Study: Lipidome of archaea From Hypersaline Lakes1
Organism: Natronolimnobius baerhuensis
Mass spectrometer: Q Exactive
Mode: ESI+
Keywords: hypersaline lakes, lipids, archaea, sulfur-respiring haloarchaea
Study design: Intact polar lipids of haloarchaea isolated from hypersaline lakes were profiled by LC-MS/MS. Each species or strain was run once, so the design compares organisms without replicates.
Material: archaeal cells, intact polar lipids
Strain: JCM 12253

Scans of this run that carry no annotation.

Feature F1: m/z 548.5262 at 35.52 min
tall | 107.049 149.060 167.070 419.352
medium | 57.071 163.112 205.123 475.414
short | 71.086 85.102 219.174 548.524

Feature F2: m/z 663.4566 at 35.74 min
tall | 495.265 551.329 607.391 663.452
medium | 439.202
short | 57.071 197.003 197.083 302.316 525.927 638.719

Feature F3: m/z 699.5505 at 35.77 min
tall | 699.548
medium | 81.071 95.086 105.001 109.101 171.080 197.165 207.991 343.207 345.222 371.655 443.445 443.861 530.186 638.199 638.609 639.017 640.668

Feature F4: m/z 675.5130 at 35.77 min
tall | 187.076 338.341
medium | 117.050 148.038 149.132 225.980 271.235 322.917 325.850 443.239 638.605

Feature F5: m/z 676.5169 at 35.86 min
tall | 62.898 70.983 76.884 132.000 167.029 187.076 264.021 266.708 338.343 339.344 422.266 443.044 443.280 501.279 638.683

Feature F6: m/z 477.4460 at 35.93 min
tall | 477.446
medium | 81.071 95.086 107.050 107.086 108.053 109.102 121.101 123.117 131.851 135.117 137.132 149.133 191.179 229.197 231.212 243.045 325.783

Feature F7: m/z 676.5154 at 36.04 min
tall | 110.869 197.062 231.260 325.806 338.342 339.344 637.841
medium | 54.009

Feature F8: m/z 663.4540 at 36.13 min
tall | 495.265 551.329 607.391 663.454
medium | 439.203
short | 50.002 51.075 57.071 65.917 131.937 197.039 247.964 427.929 443.524 443.668 637.760

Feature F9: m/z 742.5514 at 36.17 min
tall | 742.551
medium | 70.939 71.010 110.854 325.899 326.028 430.788 443.863 636.511 637.798 639.356 701.337 712.674

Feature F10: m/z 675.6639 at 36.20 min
tall | 338.342 675.663
medium | 97.102 110.878 131.885 196.147 321.315 325.047 505.585
short | 197.025

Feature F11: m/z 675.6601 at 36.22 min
tall | 338.342 675.663
medium | 68.035 131.961 196.893 197.104 197.170 235.737 321.315 333.037 522.931

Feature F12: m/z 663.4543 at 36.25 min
tall | 495.265 551.328 607.391 663.454
medium | 439.206
short | 57.071 58.941 84.871 124.096 443.527

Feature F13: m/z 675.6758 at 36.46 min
tall | 338.341
medium | 76.007 81.896 166.092 197.039 303.304 321.314 325.727 346.148 369.769 443.862 457.382 530.640

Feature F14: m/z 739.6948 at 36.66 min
tall | 739.691
medium | 141.011 199.163 313.943 638.083 643.083
short | 71.104

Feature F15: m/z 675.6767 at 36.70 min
tall | 338.341
medium | 97.102 110.846 110.874 110.905 137.052 196.956 197.026 197.095 303.303 321.315 324.890 325.723 325.873 369.135 402.246 427.485 443.400

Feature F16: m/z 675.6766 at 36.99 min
tall | 338.341
medium | 97.102 131.939 197.057 197.187 242.914 303.303 321.315 443.461 574.092 602.313

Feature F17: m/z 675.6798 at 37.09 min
tall | 338.341
medium | 97.102 110.921 149.132 197.021 197.124 197.187 282.999 300.969 303.306 307.305 321.315 326.058 433.807 464.049
short | 57.070 196.784 257.276

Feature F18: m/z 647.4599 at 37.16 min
tall | 647.458
medium | 68.044 70.948 70.976 109.064 110.872 131.907 197.190 325.650 325.926 404.023 516.384 638.665 639.051

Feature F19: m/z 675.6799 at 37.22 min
tall | 338.341
medium | 56.072 69.093 97.102 131.926 131.970 135.117 231.142 239.109 303.305 321.314 325.742 443.415

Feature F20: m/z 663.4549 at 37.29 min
tall | 495.265 551.328 607.392 663.454
medium | 439.205
short | 116.847 131.934 194.967 325.751 325.900 443.184 443.417

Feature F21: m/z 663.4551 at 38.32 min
tall | 495.266 551.328 607.392 663.454
medium | 57.071 439.201
short | 82.894 110.876 325.786 326.087 436.113 499.550 638.315

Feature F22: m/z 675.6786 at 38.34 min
tall | 338.341
medium | 66.060 100.077 111.117 131.908 305.711 321.315 327.708 468.677 612.983
short | 53.938 63.960 125.132 195.889

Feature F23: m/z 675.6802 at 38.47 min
tall | 338.341
medium | 110.855 110.961 131.925 131.960 154.956 176.029 193.138 303.303 321.315 326.126 443.063 443.272 638.739 639.109
short | 70.899

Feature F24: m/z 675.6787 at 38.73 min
tall | 338.342
medium | 70.942 97.102 110.936 131.856 131.962 197.158 303.305 321.315 443.507 443.766 594.988 637.926
short | 125.097

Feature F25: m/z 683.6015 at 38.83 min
tall | 143.016
medium | 55.019 89.006 115.022 161.027 413.308
short | 63.919 73.029 110.851 131.935 197.127 204.176 499.296 638.832

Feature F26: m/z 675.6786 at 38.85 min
tall | 338.341
medium | 109.101 122.061 303.305 321.314 325.751 442.949 443.407 504.114

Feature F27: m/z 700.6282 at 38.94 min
tall | 143.016 413.308
medium | 55.019 89.006 115.022 161.027 683.602
short | 431.320 443.676 638.663

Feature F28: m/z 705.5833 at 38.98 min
tall | 705.581
medium | 70.934 70.980 78.039 131.851 249.193 249.282 443.407 571.118 638.177

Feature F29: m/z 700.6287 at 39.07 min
tall | 143.016
medium | 55.019 70.913 70.928 70.943 70.982 89.006 115.021 161.028 161.129 220.881 229.973 308.202 413.308 443.313 638.506 683.602 693.031

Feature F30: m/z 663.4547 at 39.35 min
tall | 495.265 551.329 607.392 663.454
medium | 439.202
short | 57.071 131.949 152.108 197.138 197.202 325.788 406.213 443.233 638.685
